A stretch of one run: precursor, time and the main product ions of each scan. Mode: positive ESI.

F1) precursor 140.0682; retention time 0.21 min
ms2:
- [100.0243, 999]
- [140.0682, 892]
- [74.0967, 613]
- [116.9660, 598]
- [118.0349, 335]
- [82.0139, 191]
- [116.9723, 135]
- [80.9452, 122]
- [56.9653, 101]
- [114.0890, 69]
- [112.9668, 59]
- [55.9458, 49]
- [57.9353, 42]

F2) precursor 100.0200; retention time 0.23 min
ms2:
- [82.0139, 999]
- [58.9982, 891]
- [77.0085, 811]
- [95.0189, 174]
- [56.9652, 114]
- [59.9409, 82]
- [59.9990, 61]
- [55.9458, 57]
- [83.0143, 51]
- [78.0093, 51]

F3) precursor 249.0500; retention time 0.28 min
ms2:
- [147.0139, 999]
- [129.0033, 663]
- [189.0245, 572]
- [155.0190, 483]
- [143.0190, 453]
- [173.0297, 439]
- [159.0141, 298]
- [161.0296, 281]
- [177.0247, 190]
- [98.9754, 180]
- [221.0510, 157]
- [171.0141, 153]
- [119.0189, 147]
- [158.9969, 108]

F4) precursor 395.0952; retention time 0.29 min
ms2:
- [395.0942, 999]
- [275.0243, 170]
- [169.0349, 131]
- [219.0182, 65]
- [203.0392, 60]
- [187.0450, 59]
- [98.9756, 58]
- [158.9967, 49]
- [116.9859, 45]
- [231.0381, 41]
- [293.0363, 39]
- [287.0229, 38]
- [110.9756, 36]
- [238.3011, 36]

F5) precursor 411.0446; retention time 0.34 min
ms2:
- [291.0020, 999]
- [205.0018, 380]
- [248.9923, 373]
- [161.0120, 332]
- [143.0015, 267]
- [223.0118, 261]
- [98.9754, 259]
- [267.0021, 252]
- [185.0121, 234]
- [158.9969, 227]
- [272.9915, 199]
- [177.0069, 191]
- [309.0096, 162]
- [189.0070, 162]

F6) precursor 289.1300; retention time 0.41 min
ms2:
- [257.0634, 999]

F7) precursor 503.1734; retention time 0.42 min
ms2:
- [503.1806, 999]
- [205.0474, 431]
- [341.0844, 364]
- [177.0162, 137]
- [185.0429, 117]
- [259.0797, 83]
- [341.1193, 29]
- [113.0208, 26]
- [342.0879, 26]
- [266.0771, 26]
- [228.9727, 25]
- [201.0379, 25]
- [411.1295, 24]

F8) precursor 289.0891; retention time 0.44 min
ms2:
- [289.0887, 999]
- [257.0631, 624]
- [189.0069, 207]
- [207.0180, 93]
- [258.0660, 53]
- [214.8002, 40]
- [56.9652, 31]

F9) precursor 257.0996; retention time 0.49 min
ms2:
- [257.0993, 999]
- [140.0681, 281]
- [239.0892, 176]
- [234.9895, 61]
- [173.0110, 45]
- [211.0285, 39]
- [119.0371, 38]
- [87.8693, 32]

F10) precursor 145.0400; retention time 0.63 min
ms2:
- [122.0192, 999]
- [84.9598, 312]
- [97.0076, 113]
- [121.9663, 70]
- [102.9704, 70]
- [85.0287, 45]

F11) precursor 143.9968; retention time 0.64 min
ms2:
- [84.9598, 999]
- [122.0193, 614]
- [120.0237, 283]
- [102.9703, 213]
- [97.0076, 136]
- [120.9807, 77]
- [121.9658, 54]
- [56.9652, 43]
- [85.0284, 43]

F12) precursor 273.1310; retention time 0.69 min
ms2:
- [273.1294, 999]
- [84.9598, 295]
- [232.9293, 124]
- [166.1736, 67]
- [52.9561, 56]

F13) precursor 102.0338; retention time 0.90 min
ms2:
- [84.9598, 999]
- [97.0076, 538]
- [56.9652, 235]
- [71.9521, 198]
- [78.9972, 110]
- [74.0603, 79]
- [60.9581, 68]

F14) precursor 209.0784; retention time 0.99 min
ms2:
- [209.0806, 999]
- [105.0370, 392]
- [89.0420, 297]
- [153.0036, 175]
- [55.0547, 147]
- [149.0594, 135]
- [87.0264, 65]
- [101.0058, 49]
- [70.9273, 32]
- [190.0340, 31]

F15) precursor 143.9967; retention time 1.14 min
ms2:
- [84.9597, 999]
- [122.0191, 541]
- [120.0235, 242]
- [102.9702, 217]
- [97.0076, 126]
- [120.9807, 45]

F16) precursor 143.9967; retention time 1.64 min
ms2:
- [84.9598, 999]
- [122.0192, 485]
- [120.0236, 251]
- [102.9702, 206]
- [97.0076, 120]
- [120.9808, 71]

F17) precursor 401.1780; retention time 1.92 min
ms2:
- [401.1772, 999]
- [323.3812, 55]
- [306.3642, 55]
- [134.8813, 52]
- [83.8741, 46]

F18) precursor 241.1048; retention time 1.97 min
ms2:
- [241.1051, 999]
- [201.0204, 412]
- [219.0317, 161]
- [181.0480, 135]
- [149.0595, 84]
- [150.9754, 83]
- [216.7612, 81]
- [200.0149, 70]
- [59.9405, 64]

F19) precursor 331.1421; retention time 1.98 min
ms2:
- [203.0587, 999]
- [221.0698, 540]
- [331.1379, 158]
- [185.0487, 115]
- [57.0647, 52]
- [62.9395, 44]
- [59.0098, 43]

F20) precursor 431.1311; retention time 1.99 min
ms2:
- [431.1315, 999]
- [237.0292, 609]
- [219.0182, 324]
- [269.1857, 270]
- [401.1178, 168]
- [98.9755, 121]
- [295.0477, 113]
- [313.0589, 98]
- [213.7650, 95]
- [403.0909, 90]
- [259.0498, 88]
- [337.0540, 88]
- [110.9755, 87]
- [265.1779, 81]

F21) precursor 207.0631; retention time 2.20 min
ms2:
- [207.0636, 999]
- [84.9598, 601]
- [190.1225, 409]
- [175.0393, 322]
- [119.0494, 301]
- [143.9969, 269]
- [189.0549, 206]
- [161.0595, 127]
- [179.0698, 126]
- [91.0541, 121]
- [149.0598, 109]
- [189.0916, 104]
- [161.0965, 95]
- [147.0443, 94]

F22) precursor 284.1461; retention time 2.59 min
ms2:
- [284.1465, 999]
- [135.9790, 69]
- [174.0665, 64]
- [267.1016, 57]
- [73.0653, 50]
- [85.0283, 43]

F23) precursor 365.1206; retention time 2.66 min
ms2:
- [365.1194, 999]
- [200.1565, 56]
- [307.0191, 55]

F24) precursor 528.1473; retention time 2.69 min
ms2:
- [528.1476, 999]
- [381.1151, 170]
- [230.0429, 107]
- [374.0838, 51]
- [339.1057, 47]
- [170.0209, 32]
- [457.2994, 28]
- [230.1171, 24]
- [306.9625, 22]
- [55.9620, 22]
- [140.0254, 22]
- [78.0537, 21]
- [188.9406, 20]

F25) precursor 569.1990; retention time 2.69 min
ms2:
- [175.0363, 999]
- [569.1993, 965]
- [293.2210, 47]
- [428.4391, 46]
- [76.9594, 41]

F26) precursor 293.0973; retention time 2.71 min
ms2:
- [293.0977, 999]
- [219.0603, 206]
- [201.0503, 98]
- [229.0754, 31]
- [217.0819, 31]
- [247.0259, 28]
- [275.0880, 26]
- [137.0183, 24]
- [274.1441, 24]
- [253.8030, 20]
- [164.0268, 19]
- [59.9640, 15]

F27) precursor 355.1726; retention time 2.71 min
ms2:
- [355.1712, 999]
- [151.0387, 176]
- [203.0533, 127]
- [277.0853, 91]
- [137.0595, 80]
- [96.0441, 74]
- [337.1050, 67]
- [203.0695, 52]
- [298.3330, 50]
- [314.9986, 44]

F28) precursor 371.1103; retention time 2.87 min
ms2:
- [371.1101, 999]
- [323.1147, 35]
- [141.8934, 35]
- [345.3921, 29]
- [364.2151, 29]
- [306.8414, 28]
- [80.9806, 24]

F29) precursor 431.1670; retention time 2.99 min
ms2:
- [431.1674, 999]
- [204.0761, 111]
- [375.9304, 12]
- [125.1149, 11]

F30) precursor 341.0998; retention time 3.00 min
ms2:
- [137.0597, 999]
- [291.1007, 504]
- [187.0756, 410]
- [323.1284, 284]
- [217.0858, 267]
- [189.0903, 251]
- [263.1060, 235]
- [175.0750, 211]
- [341.1000, 183]
- [279.1010, 179]
- [245.0697, 160]
- [311.1263, 156]
- [301.0950, 151]
- [309.1109, 103]

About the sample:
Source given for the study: C57BL/6N
Instrument: Q Exactive
Preparation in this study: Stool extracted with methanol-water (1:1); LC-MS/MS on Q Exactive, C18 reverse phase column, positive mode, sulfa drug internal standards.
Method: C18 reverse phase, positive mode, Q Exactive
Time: surgery
Extract: methanol-water (1:1)
Latitude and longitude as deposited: 42.06 N, 87.67 W
Material: rodent bedding
Data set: ONR Primary - Stool
Tags: sleep, GNPS, ONR, Stool, Metabolomics
Repository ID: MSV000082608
